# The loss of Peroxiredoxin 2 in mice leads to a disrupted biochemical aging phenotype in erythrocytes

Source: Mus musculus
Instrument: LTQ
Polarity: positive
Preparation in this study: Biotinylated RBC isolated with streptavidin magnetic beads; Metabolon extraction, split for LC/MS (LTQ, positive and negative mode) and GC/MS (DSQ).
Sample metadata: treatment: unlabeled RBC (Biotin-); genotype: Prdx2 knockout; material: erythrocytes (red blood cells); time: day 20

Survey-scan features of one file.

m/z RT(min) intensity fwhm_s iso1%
417.3 2.66 2.2e4 8 -
334.2 2.66 1.1e4 2 -
269.1 2.66 1.0e4 6 -
268.1 2.67 2.2e4 3 -
278.3 2.67 1.7e4 5 -
411.2 2.68 3.6e4 14 -
233.3 2.68 2.3e4 3 -
192.0 2.68 1.8e4 6 -
132.1 2.68 1.6e4 6 -
161.1 2.68 1.9e4 6 -
410.2 2.68 1.8e4 3 -
295.1 2.68 1.6e4 3 -
409.0 2.68 1.0e4 6 -
221.1 2.68 9.5e3 5 -
199.0 2.69 5.3e4 30 -
358.1 2.69 4.4e4 2 20
258.0 2.69 2.2e4 2 -
357.3 2.69 2.2e4 3 -
394.4 2.70 4.7e4 5 -
210.0 2.70 2.5e4 6 -
143.1 2.70 2.1e4 52 -
162.1 2.70 2.1e4 5 -
329.2 2.70 1.3e4 8 -
121.1 2.71 3.4e4 5 -
214.1 2.71 1.2e4 5 -
163.1 2.71 2.6e4 6 -
176.1 2.71 2.1e4 5 -
209.1 2.72 4.0e4 3 -
156.1 2.72 2.5e4 3 -
218.1 2.72 2.3e4 7 -
411.8 2.72 2.3e4 4 -
158.2 2.72 1.9e4 30 -
299.1 2.72 1.4e4 6 -
116.2 2.73 1.5e4 19 -
295.9 2.73 8.3e3 4 -
595.9 2.73 5.7e4 3 49
222.0 2.73 4.6e4 3 -
379.8 2.73 2.3e4 3 -
331.0 2.73 2.3e4 4 -
315.3 2.73 1.9e4 4 -
335.4 2.73 1.7e4 3 -
388.0 2.73 1.5e4 3 -
261.0 2.73 1.4e4 4 -
499.8 2.73 1.2e4 3 -
382.0 2.73 9.3e3 3 -
441.6 2.73 8.9e3 4 -
443.9 2.73 8.9e3 2 -
377.5 2.73 8.3e3 5 26
653.9 2.74 4.9e4 3 -
305.9 2.74 3.7e4 2 -
383.7 2.74 2.8e4 3 -
497.8 2.74 2.6e4 2 20
231.0 2.74 2.6e4 3 -
260.1 2.74 2.5e4 5 -
271.9 2.74 2.5e4 2 -
261.8 2.74 2.4e4 3 -
287.1 2.74 2.3e4 3 -
404.3 2.74 2.2e4 3 -
259.2 2.74 2.1e4 3 -
228.1 2.74 2.1e4 5 -
467.3 2.74 1.7e4 2 -
333.8 2.74 1.4e4 3 -
415.4 2.74 1.3e4 2 -
482.8 2.74 1.3e4 4 -
666.9 2.74 1.2e4 2 -
312.2 2.74 1.1e4 4 -
598.7 2.74 1.0e4 3 -
352.2 2.74 1.0e4 2 -
108.2 2.74 9.8e3 3 -
656.0 2.74 9.0e3 2 -
376.1 2.74 8.8e3 2 -
384.0 2.75 2.6e4 4 -
653.3 2.75 2.6e4 2 -
304.0 2.75 1.9e4 5 -
462.9 2.75 1.7e4 3 -
357.9 2.75 1.6e4 3 -
386.1 2.75 1.6e4 3 -
273.2 2.75 1.5e4 11 -
371.2 2.75 1.4e4 3 -
308.0 2.75 1.3e4 4 -
413.9 2.75 1.2e4 4 -
347.8 2.75 1.2e4 3 22
416.1 2.75 1.2e4 3 -
611.0 2.75 1.1e4 3 -
281.1 2.75 1.1e4 3 -
362.1 2.75 3.7e4 2 -
259.8 2.75 2.8e4 5 -
310.0 2.75 1.5e4 4 -
345.2 2.75 1.3e4 3 -
359.2 2.75 1.2e4 3 -
380.6 2.75 1.1e4 3 -
333.1 2.75 1.1e4 4 -
369.6 2.75 1.0e4 1 -
317.0 2.75 1.0e4 5 -
114.2 2.77 4.5e4 25 -
193.2 2.77 1.6e4 11 -
295.3 2.77 8.9e3 3 -
182.1 2.78 2.4e4 12 -
328.2 2.78 1.3e4 2 -
188.0 2.80 3.9e4 9 -
